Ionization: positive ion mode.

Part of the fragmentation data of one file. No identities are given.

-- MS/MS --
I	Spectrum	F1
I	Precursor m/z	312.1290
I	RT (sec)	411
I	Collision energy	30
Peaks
139.0391, 28
226.8472, 74
294.1176, 61
312.1290, 100

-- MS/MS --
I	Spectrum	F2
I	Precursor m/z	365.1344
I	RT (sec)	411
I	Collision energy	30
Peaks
202.0858, 6
230.1046, 8
231.1127, 13
365.1342, 100

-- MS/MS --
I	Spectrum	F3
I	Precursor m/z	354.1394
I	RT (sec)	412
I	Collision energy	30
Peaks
85.0284, 9
103.0389, 19
162.1121, 19
226.8385, 10
226.8561, 17
250.0934, 6
354.1396, 100

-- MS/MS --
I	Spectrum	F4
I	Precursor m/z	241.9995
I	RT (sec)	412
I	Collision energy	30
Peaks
74.0061, 22
78.9671, 43
84.9598, 18
90.9671, 27
120.0114, 55
152.9674, 36
182.0714, 32
190.9886, 29
200.0819, 78
200.9731, 23
218.9484, 15
218.9835, 100
224.9885, 21
226.8418, 18
226.8457, 33
226.8539, 26
227.0690, 19
241.9995, 43

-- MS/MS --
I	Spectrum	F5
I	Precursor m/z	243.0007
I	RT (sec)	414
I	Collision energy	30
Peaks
101.9762, 11
134.9988, 6
145.9661, 5
162.9939, 12
172.9778, 11
190.0045, 6
190.9886, 57
191.9887, 6
200.9729, 17
201.9555, 4
214.0047, 5
215.0813, 4
218.9835, 100
219.9663, 20
219.9845, 20
226.8543, 8
233.0103, 33
242.9975, 14

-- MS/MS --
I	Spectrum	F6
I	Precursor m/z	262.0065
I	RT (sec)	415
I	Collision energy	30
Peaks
84.0809, 77
100.0758, 34
130.0864, 28
146.0359, 37
190.0258, 32
226.8492, 100

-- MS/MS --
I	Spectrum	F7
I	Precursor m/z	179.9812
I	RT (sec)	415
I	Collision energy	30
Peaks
105.0335, 100

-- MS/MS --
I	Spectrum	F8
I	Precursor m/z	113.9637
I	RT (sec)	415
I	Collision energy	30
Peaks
44.0495, 100
72.0444, 4
86.0713, 45
104.0818, 3

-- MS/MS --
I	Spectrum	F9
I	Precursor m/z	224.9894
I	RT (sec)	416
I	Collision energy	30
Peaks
117.9890, 3
135.9996, 7
163.9945, 14
173.9789, 6
190.9886, 4
191.9895, 29
201.9738, 19
218.9835, 10
219.9845, 100
224.9898, 4

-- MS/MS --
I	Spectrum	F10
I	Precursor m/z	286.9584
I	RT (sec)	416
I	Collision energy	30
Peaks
226.8492, 100
244.0665, 63
264.0046, 18

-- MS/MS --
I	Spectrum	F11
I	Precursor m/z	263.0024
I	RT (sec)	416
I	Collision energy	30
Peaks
147.0321, 38
226.8490, 100

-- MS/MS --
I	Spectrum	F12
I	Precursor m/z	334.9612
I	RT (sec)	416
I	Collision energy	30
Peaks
188.9912, 34
226.8515, 100
231.0022, 42
246.9969, 39
325.0303, 44

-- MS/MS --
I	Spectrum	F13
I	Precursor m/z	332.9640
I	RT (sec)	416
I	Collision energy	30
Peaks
91.0543, 37
186.9938, 65
201.0096, 25
205.0043, 35
210.9943, 15
226.8413, 35
226.8489, 48
226.8567, 36
229.0043, 71
240.2682, 16
244.9994, 75
259.0147, 19
263.0098, 26
305.0205, 38
323.0311, 100

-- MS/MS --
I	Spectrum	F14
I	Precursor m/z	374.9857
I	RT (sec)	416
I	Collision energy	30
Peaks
199.0865, 100

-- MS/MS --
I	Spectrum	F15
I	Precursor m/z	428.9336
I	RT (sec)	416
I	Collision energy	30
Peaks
216.9502, 19
226.8489, 100

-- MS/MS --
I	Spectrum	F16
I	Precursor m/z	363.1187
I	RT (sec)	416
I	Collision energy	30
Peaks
212.0944, 14
226.8506, 48
241.0972, 43
271.1085, 14
316.1187, 15
345.1077, 15
363.1189, 100

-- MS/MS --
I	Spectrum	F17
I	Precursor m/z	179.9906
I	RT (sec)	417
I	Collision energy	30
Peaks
105.0334, 100

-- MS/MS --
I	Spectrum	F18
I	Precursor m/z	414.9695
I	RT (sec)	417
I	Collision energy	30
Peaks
220.9815, 34
226.8480, 100

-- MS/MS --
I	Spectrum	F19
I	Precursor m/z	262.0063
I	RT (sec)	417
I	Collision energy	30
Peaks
87.9935, 18
105.0033, 20
106.0039, 36
117.0395, 20
118.0397, 50
119.0187, 22
120.0192, 29
136.0508, 31
145.0345, 28
146.0354, 100
164.0464, 21
172.0147, 42
174.0311, 23
190.0260, 66
200.0100, 35
213.0423, 23
218.0209, 25
226.8449, 46

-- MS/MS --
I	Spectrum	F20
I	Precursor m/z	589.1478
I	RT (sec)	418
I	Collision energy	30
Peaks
130.0498, 37
177.9992, 22
226.8428, 33
238.0712, 34
274.0920, 56
298.0529, 30
571.1373, 34
589.1474, 100

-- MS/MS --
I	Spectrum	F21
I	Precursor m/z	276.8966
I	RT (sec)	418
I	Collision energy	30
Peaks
226.8506, 100

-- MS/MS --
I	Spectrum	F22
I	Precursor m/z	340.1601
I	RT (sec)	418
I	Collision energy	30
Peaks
85.0284, 5
103.0390, 10
133.0496, 12
162.1126, 13
163.1230, 12
164.1264, 19
226.8560, 5
340.1603, 100

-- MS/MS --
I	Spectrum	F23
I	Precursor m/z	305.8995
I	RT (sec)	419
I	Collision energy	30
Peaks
91.0543, 42
226.8553, 100

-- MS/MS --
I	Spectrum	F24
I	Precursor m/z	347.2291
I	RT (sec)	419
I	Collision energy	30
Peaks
84.0809, 47
130.0862, 30
173.1285, 43
226.8454, 34
227.0875, 13
347.2290, 100

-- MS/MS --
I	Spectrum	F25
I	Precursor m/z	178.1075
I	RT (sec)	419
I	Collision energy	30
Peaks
60.0809, 7
73.0285, 5
102.0915, 13
119.0339, 7
172.9523, 4
178.1075, 100

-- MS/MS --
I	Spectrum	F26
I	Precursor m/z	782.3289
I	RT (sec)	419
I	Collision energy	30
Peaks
85.0285, 3
86.9259, 5
226.8491, 6
440.2132, 2
458.2224, 2
782.3281, 100

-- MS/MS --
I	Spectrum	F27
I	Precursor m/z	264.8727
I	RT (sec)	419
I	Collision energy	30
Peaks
105.0336, 29
178.0864, 78
190.9884, 30
205.0977, 29
218.9833, 100
219.1745, 51
226.8427, 55
226.8506, 96
226.8546, 36
226.8593, 54
242.0003, 68

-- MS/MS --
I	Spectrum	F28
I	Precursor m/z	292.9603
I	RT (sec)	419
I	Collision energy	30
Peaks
226.8492, 100

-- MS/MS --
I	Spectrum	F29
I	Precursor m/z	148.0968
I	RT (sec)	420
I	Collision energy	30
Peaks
58.0652, 3
84.0443, 3
102.0550, 3
102.0914, 9
103.0388, 4
130.0862, 4
148.0966, 100

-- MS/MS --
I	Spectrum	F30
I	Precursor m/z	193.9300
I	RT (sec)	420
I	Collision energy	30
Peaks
98.0602, 45
135.0441, 43
170.9139, 36
176.0705, 19
188.9245, 60
193.9299, 100

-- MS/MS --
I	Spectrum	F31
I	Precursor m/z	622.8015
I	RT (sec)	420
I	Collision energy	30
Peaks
226.8428, 37
226.8466, 100
232.9279, 54

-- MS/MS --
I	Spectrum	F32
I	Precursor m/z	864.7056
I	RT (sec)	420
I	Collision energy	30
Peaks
96.0791, 5
186.9228, 4
204.9333, 5
214.9174, 34
226.8491, 42
226.8528, 9
232.9279, 71
250.9386, 9
255.9442, 10
344.8752, 19
362.8857, 21
385.9020, 9
474.8330, 57
492.8432, 10
515.8583, 8
604.7890, 10
734.7486, 16
864.7061, 100

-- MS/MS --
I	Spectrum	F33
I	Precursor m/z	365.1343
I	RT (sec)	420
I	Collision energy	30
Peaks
226.8443, 30
226.8615, 9
231.1129, 12
365.1339, 100

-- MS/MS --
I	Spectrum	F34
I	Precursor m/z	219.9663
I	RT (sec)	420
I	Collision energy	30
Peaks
57.0699, 44
84.0444, 39
90.0550, 38
116.0529, 64
156.0656, 56
161.0445, 46
172.1155, 100
174.0761, 62
202.1188, 44

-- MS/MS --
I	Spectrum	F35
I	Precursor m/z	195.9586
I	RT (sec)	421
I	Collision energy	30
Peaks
172.9428, 100

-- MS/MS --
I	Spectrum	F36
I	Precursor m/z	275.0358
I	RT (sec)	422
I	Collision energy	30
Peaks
119.0301, 100
137.0407, 37
145.0458, 29
159.0612, 69
161.0408, 43
187.0560, 89
189.0359, 33
203.0514, 38
213.0358, 25
226.8540, 48
231.0462, 31
275.0375, 53

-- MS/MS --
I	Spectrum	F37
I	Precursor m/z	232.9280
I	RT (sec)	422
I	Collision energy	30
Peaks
58.0652, 46
162.0551, 59
190.0861, 100
226.8437, 49
226.8491, 46
226.8593, 15

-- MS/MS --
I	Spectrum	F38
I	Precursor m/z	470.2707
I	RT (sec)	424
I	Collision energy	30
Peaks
84.0809, 37
112.1121, 17
216.1231, 22
226.8427, 32
226.8510, 27
226.8604, 26
232.1184, 12
406.1735, 11
470.2706, 100

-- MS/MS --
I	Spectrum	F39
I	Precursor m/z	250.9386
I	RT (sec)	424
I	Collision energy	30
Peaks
57.0699, 80
81.0700, 56
177.1270, 71
215.0822, 41
226.8440, 96
226.8539, 100
240.9095, 45

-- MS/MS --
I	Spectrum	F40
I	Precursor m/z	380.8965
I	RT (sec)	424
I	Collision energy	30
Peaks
226.8445, 100
226.8546, 34
226.8611, 27

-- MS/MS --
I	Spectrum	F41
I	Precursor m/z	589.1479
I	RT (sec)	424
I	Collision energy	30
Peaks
130.0498, 22
226.8491, 58
238.0711, 30
274.0918, 34
298.0524, 19
571.1368, 26
589.1472, 100

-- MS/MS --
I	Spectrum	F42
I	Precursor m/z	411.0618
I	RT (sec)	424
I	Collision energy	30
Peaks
101.0083, 22
119.0189, 29
143.0189, 39
159.0139, 21
169.0347, 31
177.0245, 21
226.8492, 83
393.0510, 36
411.0621, 100

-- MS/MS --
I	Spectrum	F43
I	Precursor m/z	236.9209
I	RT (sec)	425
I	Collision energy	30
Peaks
226.8462, 100

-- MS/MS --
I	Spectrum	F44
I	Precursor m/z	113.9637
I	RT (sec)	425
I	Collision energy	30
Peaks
44.0495, 100
86.0713, 41

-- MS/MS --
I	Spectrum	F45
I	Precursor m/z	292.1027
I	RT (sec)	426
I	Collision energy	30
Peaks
226.8531, 100
268.8910, 33
274.0920, 52
292.1017, 80

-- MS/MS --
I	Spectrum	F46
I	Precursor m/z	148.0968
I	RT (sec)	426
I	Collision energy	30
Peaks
58.0652, 3
84.0444, 3
102.0914, 9
103.0390, 2
121.0284, 2
121.0761, 2
130.0862, 3
148.0967, 100

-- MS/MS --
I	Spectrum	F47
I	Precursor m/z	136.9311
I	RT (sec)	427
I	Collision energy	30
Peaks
109.0761, 100
110.0599, 50
110.0712, 80
111.9684, 67

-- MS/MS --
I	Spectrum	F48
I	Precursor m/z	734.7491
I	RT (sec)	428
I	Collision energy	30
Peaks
158.9276, 5
186.9226, 7
204.9330, 8
214.9173, 41
226.8539, 3
232.9279, 100
250.9385, 15
255.9439, 12
344.8753, 24
362.8859, 39
380.8967, 9
385.9020, 12
474.8331, 38
492.8434, 8
515.8589, 5
604.7910, 26
645.8171, 3
734.7487, 98

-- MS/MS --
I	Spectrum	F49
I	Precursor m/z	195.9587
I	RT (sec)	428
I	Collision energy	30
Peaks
196.0610, 31
196.0863, 46
196.0968, 100
196.1083, 87
196.1329, 28
196.1697, 28

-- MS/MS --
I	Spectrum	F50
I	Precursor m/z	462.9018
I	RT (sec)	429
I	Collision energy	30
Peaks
226.8451, 100

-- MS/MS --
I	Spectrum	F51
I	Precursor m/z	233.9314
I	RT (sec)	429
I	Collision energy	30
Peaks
58.0652, 39
84.0808, 33
88.0757, 28
191.0896, 47
216.1229, 39
226.8453, 100
226.8536, 57

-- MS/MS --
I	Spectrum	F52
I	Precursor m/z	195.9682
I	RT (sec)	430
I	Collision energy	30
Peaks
71.0492, 74
80.0496, 100
89.0599, 58
90.0631, 56
150.0911, 72

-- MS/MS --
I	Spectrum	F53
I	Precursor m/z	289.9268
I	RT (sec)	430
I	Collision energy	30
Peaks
226.8557, 100

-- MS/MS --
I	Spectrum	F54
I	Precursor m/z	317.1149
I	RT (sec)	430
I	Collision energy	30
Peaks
84.9596, 20
226.8387, 31
226.8451, 74
226.8489, 49
226.8548, 64
248.9006, 20
293.8982, 30
317.1154, 100

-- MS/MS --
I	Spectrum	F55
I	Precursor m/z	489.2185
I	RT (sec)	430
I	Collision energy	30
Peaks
163.1076, 31
226.8554, 25
489.2192, 100

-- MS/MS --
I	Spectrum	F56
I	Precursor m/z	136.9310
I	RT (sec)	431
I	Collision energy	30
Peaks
81.0699, 27
91.0543, 27
109.0758, 100
110.0600, 29

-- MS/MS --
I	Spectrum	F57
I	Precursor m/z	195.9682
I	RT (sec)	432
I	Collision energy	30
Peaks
71.0492, 100
80.0496, 89

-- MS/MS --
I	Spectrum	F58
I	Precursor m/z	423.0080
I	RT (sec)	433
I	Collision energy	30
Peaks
226.8490, 100
404.9973, 37

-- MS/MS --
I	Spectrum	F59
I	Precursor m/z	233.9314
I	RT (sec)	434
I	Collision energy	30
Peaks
226.8487, 100
226.8553, 70

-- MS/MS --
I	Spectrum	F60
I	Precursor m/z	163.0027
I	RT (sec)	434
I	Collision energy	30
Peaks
69.0335, 65
103.0391, 30
104.0423, 48
105.0336, 100
106.0652, 28
107.0854, 34
121.0761, 36
122.0714, 40
123.0795, 50
130.0652, 42
132.0808, 56
133.0761, 28
135.0554, 36
135.0916, 89
136.0868, 34
145.0761, 50
146.0712, 31

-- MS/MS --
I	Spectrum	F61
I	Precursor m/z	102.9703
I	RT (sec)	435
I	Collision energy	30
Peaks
56.9648, 32
58.0651, 44
59.0492, 44
72.0808, 82
75.0998, 39
79.0179, 88
84.9598, 84
86.0601, 100
86.0965, 54
91.0276, 52

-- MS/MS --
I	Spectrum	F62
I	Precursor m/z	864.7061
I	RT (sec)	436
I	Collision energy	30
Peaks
214.9176, 50
226.8444, 33
226.8551, 16
232.9281, 59
344.8763, 28
362.8861, 36
474.8335, 49
492.8435, 15
604.7896, 16
734.7495, 19
864.7051, 100

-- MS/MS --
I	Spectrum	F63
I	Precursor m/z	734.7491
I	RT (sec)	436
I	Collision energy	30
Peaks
158.9279, 5
186.9226, 6
204.9335, 10
214.9175, 44
226.8462, 10
226.8488, 32
226.8561, 6
232.9281, 100
250.9387, 17
255.9438, 20
344.8752, 24
362.8860, 43
380.8965, 9
385.9009, 11
474.8336, 31
492.8434, 5
604.7912, 25
734.7490, 97

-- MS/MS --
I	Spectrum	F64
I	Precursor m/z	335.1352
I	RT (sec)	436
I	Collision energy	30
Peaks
215.1054, 16
226.8493, 33
244.1080, 10
289.1288, 49
335.1355, 100

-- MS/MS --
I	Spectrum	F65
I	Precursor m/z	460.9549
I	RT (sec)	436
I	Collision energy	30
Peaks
226.8446, 66
226.8622, 16
460.9552, 100

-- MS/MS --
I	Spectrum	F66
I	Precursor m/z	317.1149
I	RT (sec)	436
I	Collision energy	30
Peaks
226.8405, 56
226.8466, 93
226.8489, 100
226.8575, 61
317.1158, 62

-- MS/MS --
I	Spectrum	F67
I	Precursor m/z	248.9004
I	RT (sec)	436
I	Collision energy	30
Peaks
226.8490, 100
226.8524, 49

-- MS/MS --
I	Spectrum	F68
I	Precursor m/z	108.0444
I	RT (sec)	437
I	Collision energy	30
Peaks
80.0496, 36
81.0449, 56
108.0446, 100

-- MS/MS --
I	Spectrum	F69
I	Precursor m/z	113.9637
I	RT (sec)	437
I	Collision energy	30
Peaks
44.0495, 100
72.0444, 4
86.0714, 42
104.0818, 4

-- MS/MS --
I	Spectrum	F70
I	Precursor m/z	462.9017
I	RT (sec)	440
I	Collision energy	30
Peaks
226.8441, 100
226.8498, 55
226.8602, 40

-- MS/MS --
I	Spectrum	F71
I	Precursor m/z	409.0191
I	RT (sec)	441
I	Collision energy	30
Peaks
163.0181, 10
203.0493, 13
216.9923, 11
226.8447, 33
229.0287, 33
245.0439, 10
257.0441, 100
301.0138, 9
319.0242, 16
391.0088, 24
409.0187, 55

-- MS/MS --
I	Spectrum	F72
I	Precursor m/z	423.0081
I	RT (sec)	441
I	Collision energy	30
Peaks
143.0019, 68
161.0122, 55
226.8419, 60
404.9974, 43
423.0087, 100

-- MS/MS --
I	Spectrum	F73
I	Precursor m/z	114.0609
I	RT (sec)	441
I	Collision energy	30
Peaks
44.0494, 100
86.0713, 42

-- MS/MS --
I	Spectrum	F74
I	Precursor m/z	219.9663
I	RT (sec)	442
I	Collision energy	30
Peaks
57.0700, 36
70.0652, 37
90.0549, 49
116.0529, 55
161.0444, 57
172.1153, 100
202.1189, 67
